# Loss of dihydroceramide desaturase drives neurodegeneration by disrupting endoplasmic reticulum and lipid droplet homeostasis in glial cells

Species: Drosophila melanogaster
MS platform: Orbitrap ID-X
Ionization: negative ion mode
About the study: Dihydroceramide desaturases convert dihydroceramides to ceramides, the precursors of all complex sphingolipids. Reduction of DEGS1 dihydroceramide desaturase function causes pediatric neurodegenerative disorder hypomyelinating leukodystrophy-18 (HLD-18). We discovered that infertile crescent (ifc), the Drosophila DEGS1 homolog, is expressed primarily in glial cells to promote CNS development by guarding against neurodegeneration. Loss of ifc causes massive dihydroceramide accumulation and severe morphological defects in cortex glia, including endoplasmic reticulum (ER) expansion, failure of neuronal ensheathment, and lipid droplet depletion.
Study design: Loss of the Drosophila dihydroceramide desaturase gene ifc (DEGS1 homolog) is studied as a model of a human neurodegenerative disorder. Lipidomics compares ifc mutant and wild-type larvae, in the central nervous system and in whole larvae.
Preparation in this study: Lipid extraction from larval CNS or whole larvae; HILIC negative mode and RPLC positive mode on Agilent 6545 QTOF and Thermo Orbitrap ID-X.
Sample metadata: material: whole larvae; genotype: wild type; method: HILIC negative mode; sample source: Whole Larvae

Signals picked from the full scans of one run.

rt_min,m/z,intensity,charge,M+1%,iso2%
6.54,294.083,1.5e4,-,-,-
6.54,821.016,1.2e4,-,-,-
6.57,174.947,1.9e4,-,-,-
6.57,216.928,1.7e4,-,-,-
6.57,507.980,9.5e4,1,8,-
6.57,605.953,4.0e4,1,7,-
6.57,475.992,1.4e4,-,-,-
6.57,723.038,1.2e4,-,-,-
6.58,703.937,2.7e4,-,-,-
6.59,507.981,8.0e4,1,7,-
6.59,390.899,7.8e4,-,-,-
6.59,382.549,3.5e4,2,33,-
6.59,410.003,1.9e4,-,-,-
6.59,488.880,1.7e4,-,-,-
6.60,158.925,1.8e5,-,-,-
6.60,605.959,4.6e4,1,6,-
6.61,390.901,4.9e4,-,-,-
6.61,80.963,1.7e4,-,-,-
6.62,766.111,3.4e4,1,36,-
6.64,382.551,4.2e4,2,23,-
6.64,289.038,2.0e4,-,-,-
6.65,412.884,1.4e4,-,-,-
6.66,99.020,3.9e4,-,-,-
6.66,96.977,1.3e4,-,-,-
6.67,96.972,3.3e4,-,-,-
6.67,398.026,2.2e4,-,-,-
6.68,300.049,5.1e4,1,10,-
6.68,71.014,3.5e4,-,-,-
6.68,73.029,1.3e4,-,-,-
6.68,233.078,1.3e4,-,-,-
6.68,96.972,1.2e4,-,-,-
6.68,96.971,6.3e4,-,-,-
6.70,128.035,1.3e5,-,-,-
6.70,445.017,4.3e4,1,14,-
6.70,608.080,2.2e4,-,-,-
6.70,72.993,2.0e4,-,-,-
6.71,635.042,1.7e4,-,-,-
6.72,538.069,2.3e4,-,-,-
6.72,230.991,5.5e4,-,-,-
6.72,179.056,3.4e4,-,-,-
6.72,303.536,1.5e4,-,-,-
6.73,89.024,1.8e5,-,-,-
6.73,274.026,1.7e5,1,10,33
6.73,72.993,3.1e4,-,-,-
6.73,487.102,1.2e4,-,-,-
6.74,161.045,1.8e5,1,8,-
6.74,537.064,1.3e5,1,16,-
6.74,99.020,6.5e4,-,-,-
6.75,89.024,1.9e5,-,-,-
6.75,128.035,1.6e5,-,-,-
6.75,879.180,3.8e4,-,-,-
6.75,308.992,2.5e4,-,-,-
6.75,130.931,1.5e4,-,-,-
6.75,88.004,1.4e4,-,-,-
6.75,114.056,1.6e5,-,-,-
6.75,71.014,1.3e5,-,-,-
6.75,221.067,2.8e4,-,-,-
6.75,166.054,2.3e4,-,-,-
6.76,556.165,4.3e4,-,-,-
6.76,86.802,1.8e4,-,-,-
6.76,138.031,1.3e4,-,-,-
6.77,83.025,5.9e4,-,-,-
6.77,132.020,2.4e4,-,-,-
6.77,275.125,2.0e4,-,-,-
6.77,689.157,6.3e4,-,-,-
6.77,303.035,5.2e4,-,-,-
6.77,986.769,5.0e4,2,64,-
6.77,948.192,3.7e4,-,-,-
6.77,952.767,3.0e4,-,-,-
6.77,143.035,2.8e4,-,-,-
6.77,130.041,1.9e4,-,-,-
6.77,898.284,1.4e4,-,-,-
6.78,341.091,6.9e4,-,-,-
6.78,815.711,6.5e4,2,52,-
6.78,201.071,6.1e4,-,-,-
6.78,885.284,5.8e4,-,-,-
6.78,96.971,4.0e4,-,-,-
6.78,95.980,3.0e4,-,-,-
6.78,732.717,2.9e4,-,-,-
6.78,157.052,2.8e4,-,-,-
6.79,89.024,1.8e5,-,-,-
6.79,476.135,1.6e5,1,25,-
6.79,341.096,1.5e5,-,-,-
6.79,201.991,4.7e4,-,-,-
6.79,202.097,3.8e4,-,-,-
6.79,816.713,3.2e4,-,-,-
6.79,116.035,2.1e4,-,-,-
6.79,121.030,2.0e4,-,-,-
6.80,743.248,1.3e5,-,-,-
6.80,133.018,6.9e4,-,-,-
6.80,644.651,4.5e4,-,-,-
6.80,457.120,3.6e4,-,-,-
6.80,903.274,1.5e5,1,37,-
6.81,75.915,1.6e5,-,-,-
6.81,202.100,6.0e4,-,-,-
6.81,173.016,5.7e4,-,-,-
6.82,128.035,2.0e5,-,-,-
6.82,178.051,1.8e5,-,-,-
6.82,75.916,9.9e4,-,-,-
6.82,112.052,6.8e4,-,-,-
